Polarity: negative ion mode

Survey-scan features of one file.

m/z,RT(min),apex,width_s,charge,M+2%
122.903,10.39,6.1e0,3,-,-
187.857,10.39,6.1e0,4,-,-
127.873,10.40,2.5e1,11,-,-
206.978,10.40,1.6e1,5,-,-
125.931,10.40,1.5e1,7,-,-
101.937,10.40,1.1e1,5,-,-
114.931,10.42,1.0e1,8,-,-
163.860,10.44,1.1e1,3,-,-
153.876,10.45,8.5e0,6,-,-
145.935,10.46,9.1e0,3,-,-
112.988,10.46,8.1e0,5,-,-
122.897,10.46,5.1e0,3,-,-
161.867,10.47,1.3e1,12,-,-
173.875,10.47,9.8e0,4,-,-
168.841,10.48,1.4e1,5,-,-
157.867,10.48,8.1e0,4,-,-
418.992,10.48,8.1e0,6,-,-
126.934,10.48,3.0e0,4,-,-
113.930,10.49,4.1e0,6,-,-
218.869,10.49,8.1e0,4,-,-
311.168,10.51,8.1e0,6,-,-
337.208,10.51,7.1e0,3,-,-
206.974,10.54,1.9e1,8,-,-
134.988,10.54,1.0e1,4,-,-
199.809,10.55,1.2e1,4,-,-
136.902,10.55,7.3e0,4,-,-
163.844,10.55,7.1e0,5,-,-
197.810,10.55,3.0e1,16,-,-
205.834,10.55,8.4e0,4,-,-
122.895,10.55,7.1e0,8,-,-
143.876,10.55,6.1e0,6,-,-
183.015,10.56,1.4e1,3,-,-
150.908,10.56,4.1e0,4,-,-
141.869,10.58,1.5e1,8,-,-
134.893,10.59,2.5e1,15,-,-
405.269,10.59,2.4e1,4,1,-
103.922,10.59,1.2e1,3,-,-
157.861,10.59,6.5e0,5,-,-
135.900,10.60,9.1e0,4,-,-
187.977,10.60,6.1e0,6,-,-
418.968,10.61,1.3e1,5,-,-
112.983,10.61,8.1e0,4,-,-
249.145,10.62,1.6e1,4,-,-
134.985,10.63,1.3e1,5,-,-
102.947,10.64,2.3e1,10,-,-
163.863,10.64,1.2e1,6,-,-
199.848,10.64,1.2e1,4,-,-
143.868,10.64,1.0e1,5,-,-
178.976,10.65,9.1e0,7,-,-
118.936,10.66,9.1e0,6,-,-
118.992,10.66,9.1e0,5,-,-
164.834,10.66,8.1e0,6,-,-
173.868,10.67,9.1e0,6,-,-
190.925,10.67,4.1e0,5,-,-
134.990,10.68,1.0e1,8,-,-
137.009,10.69,3.3e1,15,-,-
183.016,10.69,1.2e1,10,-,-
201.802,10.69,5.1e0,3,-,-
160.842,10.70,2.0e1,4,-,-
117.930,10.70,2.0e1,4,-,-
125.928,10.70,1.8e1,11,-,-
199.811,10.70,1.5e1,4,-,-
170.836,10.71,1.9e1,7,-,-
175.873,10.71,6.1e0,4,-,-
100.932,10.71,2.6e1,11,-,-
172.835,10.71,1.4e1,5,-,-
141.874,10.71,1.1e1,3,-,-
129.866,10.71,5.1e0,3,-,-
187.982,10.72,8.1e0,4,-,-
127.870,10.73,2.3e1,6,-,-
101.941,10.73,8.4e0,7,-,-
136.897,10.74,1.5e1,5,-,-
125.875,10.75,4.1e1,64,-,-
160.846,10.75,2.5e1,3,-,-
339.213,10.75,8.1e0,3,-,-
457.795,10.76,6.0e0,3,-,-
118.904,10.76,5.1e0,3,-,-
127.875,10.77,2.0e1,10,-,-
206.972,10.77,1.9e1,7,-,-
265.155,10.77,1.6e1,4,-,-
173.876,10.77,9.1e0,3,-,-
153.874,10.77,7.1e0,4,-,-
162.980,10.77,6.1e0,5,-,-
157.866,10.78,9.1e0,10,-,-
123.908,10.78,7.1e0,4,-,-
270.857,10.78,5.1e0,4,-,-
134.986,10.79,1.3e1,4,-,-
103.921,10.79,1.1e1,12,-,-
100.934,10.80,2.6e1,5,-,-
170.834,10.80,1.5e1,5,-,-
129.861,10.80,5.1e0,5,-,-
168.841,10.81,1.8e1,10,-,-
337.210,10.81,6.1e0,4,-,-
418.972,10.82,8.1e0,4,-,-
157.861,10.82,6.1e0,4,-,-
127.907,10.82,4.9e0,6,-,-
135.908,10.84,7.1e0,3,-,-
117.928,10.86,3.1e1,21,-,-
199.847,10.86,2.0e1,4,-,-
207.832,10.86,1.0e1,5,-,-
178.979,10.86,5.8e0,5,-,-
206.822,10.86,5.1e0,4,-,-
164.840,10.87,1.1e1,8,-,-
141.870,10.87,1.0e1,8,-,-
144.927,10.87,7.9e0,3,-,-
137.010,10.89,3.2e1,23,-,-
159.870,10.90,1.6e1,4,-,-
118.995,10.91,9.5e0,7,-,-
112.980,10.91,9.1e0,6,-,-
177.846,10.91,8.1e0,4,-,-
144.919,10.92,1.0e1,6,-,-
102.951,10.93,2.7e1,12,-,-
216.849,10.93,1.0e1,3,-,-
122.896,10.93,8.0e0,3,-,-
172.837,10.93,1.5e1,4,-,-
178.864,10.93,4.9e0,4,-,-
160.848,10.94,2.0e1,4,-,-
206.969,10.94,1.5e1,5,-,-
199.806,10.94,1.2e1,4,-,-
114.933,10.95,7.6e0,4,-,-
129.874,10.95,5.5e0,6,-,-
173.867,10.96,8.1e0,4,-,-
199.803,10.98,1.5e1,5,-,-
297.152,10.98,1.1e1,4,-,-
176.835,10.98,7.4e0,5,-,-
127.869,10.98,2.9e1,4,-,-
168.835,10.98,1.2e1,5,-,-
173.871,10.98,1.1e1,5,-,-
164.842,10.99,1.4e1,8,-,-
102.948,11.00,2.2e1,7,-,-
170.835,11.00,1.3e1,4,-,-
207.840,11.00,1.0e1,5,-,-
188.845,11.00,6.0e0,8,-,-
134.991,11.01,1.0e1,6,-,-
113.929,11.01,7.1e0,3,-,-
141.867,11.03,1.4e1,7,-,-
103.917,11.03,8.1e0,5,-,-
195.816,11.04,2.0e1,4,-,-
206.978,11.04,1.3e1,9,-,-
135.893,11.04,8.5e0,7,-,-
178.869,11.06,9.4e0,3,-,-
195.811,11.08,2.5e1,8,-,-
128.929,11.08,4.6e0,5,-,-
405.274,11.09,2.4e1,10,-,-
135.904,11.09,7.1e0,5,-,-
122.896,11.09,5.0e0,3,-,-
134.893,11.09,2.4e1,4,-,-
127.872,11.09,2.1e1,8,-,-
163.859,11.09,1.8e1,4,-,-
174.831,11.09,1.0e1,9,-,-
125.874,11.10,3.8e1,16,-,-
168.839,11.10,1.3e1,5,-,-
177.845,11.10,6.1e0,4,-,-
144.929,11.11,1.1e1,5,-,-
297.150,11.12,9.1e0,6,-,-
137.008,11.13,4.1e1,11,-,-
172.834,11.13,2.0e1,9,-,-
153.872,11.13,8.1e0,7,-,-
256.099,11.13,6.1e0,8,-,-
161.864,11.14,1.5e1,4,-,-
118.928,11.14,9.1e0,6,-,-
129.866,11.14,4.1e0,6,-,-
136.890,11.15,1.0e1,5,-,-
103.922,11.15,1.0e1,6,-,-
195.814,11.15,1.7e1,6,-,-
209.830,11.16,5.1e0,5,-,-
118.994,11.17,8.1e0,4,-,-
311.174,11.17,6.1e0,2,-,-
163.865,11.19,2.1e1,5,-,-
114.934,11.19,1.1e1,6,-,-
168.844,11.19,1.1e1,6,-,-
127.871,11.20,2.1e1,7,-,-
100.933,11.21,2.9e1,9,-,-
146.940,11.21,1.1e1,6,-,-
197.808,11.22,3.1e1,5,-,-
118.993,11.23,1.2e1,2,-,-
103.923,11.23,1.1e1,4,-,-
101.935,11.23,8.3e0,4,-,-
145.935,11.25,8.1e0,4,-,-
135.898,11.26,7.1e0,7,-,-
180.894,11.27,1.0e1,4,-,-
176.832,11.27,7.1e0,6,-,-
187.976,11.27,7.1e0,3,-,-
137.007,11.28,3.1e1,4,-,-
162.842,11.28,2.8e1,6,-,-
117.928,11.29,2.8e1,38,-,-
174.863,11.29,1.4e1,6,-,-
206.828,11.30,8.1e0,5,-,-
118.932,11.31,1.2e1,4,-,-
195.810,11.31,2.1e1,5,-,-
297.155,11.31,1.4e1,6,-,-
143.877,11.31,5.1e0,4,-,-
162.838,11.32,2.4e1,4,-,-
146.938,11.32,1.4e1,3,-,-
151.879,11.32,8.1e0,4,-,-
125.876,11.33,3.2e1,6,-,-
168.843,11.33,1.2e1,5,-,-
178.975,11.35,9.1e0,4,-,-
178.856,11.35,8.1e0,4,-,-
368.979,11.35,5.1e0,4,-,-
145.931,11.36,1.1e1,6,-,-
160.845,11.37,3.1e1,13,-,-
134.894,11.37,2.0e1,5,-,-
136.890,11.37,1.4e1,6,-,-
187.982,11.37,6.8e0,6,-,-
127.873,11.38,2.0e1,11,-,-
134.983,11.38,7.1e0,3,-,-
157.859,11.38,5.1e0,4,-,-
100.934,11.40,2.6e1,2,-,-
168.839,11.41,1.7e1,6,-,-
114.937,11.41,1.1e1,7,-,-
119.001,11.41,5.1e0,5,-,-
195.813,11.42,2.1e1,9,-,-
206.976,11.42,1.1e1,4,-,-
160.845,11.45,2.8e1,3,-,-
170.832,11.45,2.0e1,8,-,-
125.931,11.45,1.4e1,6,-,-
207.836,11.45,1.3e1,5,-,-
135.901,11.45,8.1e0,7,-,-
134.898,11.48,3.1e1,4,-,-
101.941,11.48,1.1e1,3,-,-
405.269,11.48,2.4e1,5,-,-
127.868,11.48,2.1e1,12,-,-
942.457,11.48,3.0e0,5,-,-
102.952,11.49,2.0e1,6,-,-
161.859,11.49,1.8e1,6,-,-
168.835,11.49,1.5e1,5,-,-
178.982,11.49,9.7e0,4,-,-
217.859,11.49,6.4e0,7,-,-
339.200,11.50,1.3e1,4,-,-
172.833,11.51,1.9e1,6,-,-
129.864,11.51,4.1e0,7,-,-
199.803,11.52,1.4e1,6,-,-
177.859,11.52,5.1e0,5,-,-
102.947,11.53,2.1e1,9,-,-
206.976,11.53,1.3e1,3,-,-
176.866,11.53,6.4e0,4,-,-
164.838,11.53,8.3e0,4,-,-
100.934,11.54,3.0e1,9,-,-
195.813,11.54,2.3e1,4,-,-
112.981,11.54,1.0e1,8,-,-
170.836,11.55,2.4e1,4,-,-
141.870,11.55,1.5e1,5,-,-
112.988,11.55,7.1e0,5,-,-
277.149,11.55,6.1e0,4,-,-
101.932,11.56,8.3e0,6,-,-
162.840,11.57,2.8e1,7,-,-
160.844,11.57,2.6e1,6,-,-
125.926,11.57,1.4e1,3,-,-
143.866,11.57,7.3e0,4,-,-
128.934,11.57,4.1e0,6,-,-
125.875,11.58,3.3e1,8,-,-
197.809,11.58,3.2e1,19,-,-
141.873,11.58,1.3e1,4,-,-
103.922,11.58,9.1e0,2,-,-
198.861,11.58,5.1e0,5,-,-
309.178,11.58,4.1e0,5,-,-
705.452,11.58,4.1e0,6,-,-
155.869,11.59,9.5e0,4,-,-
168.841,11.59,1.4e1,8,-,-
145.929,11.59,8.1e0,3,-,-
134.895,11.60,2.8e1,8,-,-
265.146,11.62,4.2e1,8,-,-
125.875,11.63,2.9e1,6,-,-
135.897,11.63,1.3e1,4,-,-
170.834,11.65,2.2e1,4,-,-
297.157,11.65,1.3e1,3,-,-
122.894,11.65,7.8e0,7,-,-
118.933,11.66,1.0e1,6,-,-
311.176,11.66,1.0e1,5,-,-
265.150,11.67,4.5e1,5,-,-
134.893,11.67,2.9e1,5,-,-
127.873,11.67,1.9e1,4,-,-
146.942,11.67,1.1e1,4,-,-
153.873,11.67,9.1e0,12,-,-
125.927,11.68,1.1e1,4,-,-
174.867,11.68,1.1e1,4,-,-
155.873,11.68,8.1e0,4,-,-
160.845,11.70,2.9e1,5,-,-
207.836,11.70,7.1e0,2,-,-
174.871,11.70,7.1e0,4,-,-
134.990,11.71,9.1e0,8,-,-
118.996,11.72,6.1e0,10,-,-
178.873,11.74,7.1e0,5,-,-
135.904,11.75,7.1e0,5,-,-
137.011,11.76,3.2e1,6,-,-
174.831,11.76,9.1e0,5,-,-
293.175,11.76,6.1e0,6,-,-
265.150,11.77,3.5e1,4,-,-
134.894,11.77,2.5e1,6,-,-
114.933,11.77,1.3e1,5,-,-
151.883,11.77,8.3e0,3,-,-
208.821,11.77,8.1e0,8,-,-
104.925,11.77,5.1e0,5,-,-
162.838,11.78,2.8e1,7,-,-
164.842,11.78,7.5e0,7,-,-
200.863,11.78,6.1e0,4,-,-
160.842,11.79,3.5e1,6,-,-
168.839,11.79,1.4e1,6,-,-
183.015,11.79,1.2e1,5,-,-
113.925,11.80,4.1e0,4,-,-
297.163,11.81,1.6e1,4,-,-
137.009,11.81,3.6e1,60,-,-
153.876,11.81,9.1e0,8,-,-
162.844,11.82,2.9e1,17,-,-
405.269,11.82,2.4e1,11,-,-
155.870,11.82,8.5e0,5,-,-
160.844,11.83,2.9e1,5,-,-
127.870,11.85,2.1e1,5,-,-
174.866,11.85,1.1e1,4,-,-
100.933,11.86,2.9e1,9,-,-
125.874,11.86,3.2e1,11,-,-
297.151,11.86,1.0e1,5,-,-
183.015,11.87,1.0e1,5,-,-
207.834,11.87,1.0e1,2,-,-
117.929,11.89,2.4e1,6,-,-
168.842,11.89,1.5e1,4,-,-
144.926,11.90,6.1e0,5,-,-
157.867,11.90,5.1e0,7,-,-
170.834,11.91,3.1e1,9,-,-
339.202,11.91,9.1e0,3,-,-
197.810,11.92,3.4e1,21,-,-
134.986,11.92,9.5e0,5,-,-
183.018,11.92,8.1e0,3,-,-
216.852,11.92,1.0e1,4,-,-
174.829,11.93,1.6e1,6,-,-
311.171,11.93,1.3e1,5,-,-
114.937,11.95,1.4e1,6,-,-
112.988,11.95,1.0e1,4,-,-
100.931,11.96,3.0e1,9,-,-
160.841,11.97,2.5e1,4,-,-
134.990,11.97,1.1e1,4,-,-
325.175,11.97,6.1e0,4,-,-
646.602,11.97,3.0e0,3,-,-
118.928,11.97,1.2e1,7,-,-
183.013,11.98,1.3e1,3,-,-
128.930,11.98,6.1e0,7,-,-
217.855,11.99,8.1e0,5,-,-
187.980,12.00,7.6e0,7,-,-
160.847,12.01,3.7e1,10,-,-
117.928,12.01,3.2e1,13,-,-
125.927,12.01,1.3e1,10,-,-
206.971,12.02,1.2e1,5,-,-
178.980,12.02,9.4e0,5,-,-
103.920,12.02,7.1e0,3,-,-
141.870,12.03,1.2e1,6,-,-
183.018,12.03,9.6e0,3,-,-
312.179,12.03,3.0e0,4,-,-
125.872,12.06,2.8e1,12,-,-
168.839,12.06,2.8e1,6,-,-
144.921,12.06,1.1e1,8,-,-
164.843,12.06,9.4e0,4,-,-
162.840,12.07,2.3e1,6,-,-
207.839,12.07,5.1e0,3,-,-
134.895,12.08,4.2e1,15,-,-
180.885,12.08,9.1e0,3,-,-
123.903,12.08,6.1e0,5,-,-
118.997,12.08,6.1e0,4,-,-
161.863,12.09,1.5e1,7,-,-
125.930,12.10,2.1e1,12,-,-
127.875,12.10,1.7e1,3,-,-
339.199,12.10,6.1e0,4,-,-
151.878,12.10,6.1e0,8,-,-
134.989,12.11,1.1e1,9,-,-
216.855,12.13,1.0e1,4,-,-
122.897,12.13,5.1e0,4,-,-
120.899,12.13,4.1e0,6,-,-
197.809,12.13,2.7e1,4,-,-
118.994,12.13,6.1e0,4,-,-
178.863,12.14,9.1e0,6,-,-
101.940,12.14,7.1e0,6,-,-
127.872,12.15,2.1e1,4,-,-
218.871,12.15,7.1e0,4,-,-
118.927,12.16,1.1e1,8,-,-
172.833,12.17,1.8e1,5,-,-
195.813,12.18,1.9e1,4,-,-
199.808,12.18,1.2e1,8,-,-
178.976,12.18,7.1e0,3,-,-
206.835,12.18,6.1e0,4,-,-
172.828,12.19,1.7e1,6,-,-
114.937,12.19,1.4e1,8,-,-
159.866,12.19,1.1e1,6,-,-
112.983,12.19,1.0e1,4,-,-
200.855,12.19,8.1e0,6,-,-
125.876,12.19,2.8e1,7,-,-
405.275,12.20,2.6e1,10,-,-
145.931,12.20,8.7e0,5,-,-
113.924,12.20,8.1e0,4,-,-
125.926,12.21,6.9e0,3,-,-
313.097,12.22,1.4e1,11,-,-
183.017,12.22,1.3e1,6,-,-
134.985,12.22,6.5e0,5,-,-
173.864,12.22,5.9e0,3,-,-
265.150,12.23,1.1e1,3,-,-
161.860,12.23,9.5e0,3,-,-
381.245,12.23,5.1e0,3,-,-
117.928,12.24,2.4e1,8,-,-
112.989,12.24,8.1e0,5,-,-
102.952,12.24,1.6e1,4,-,-
118.989,12.24,7.7e0,4,-,-
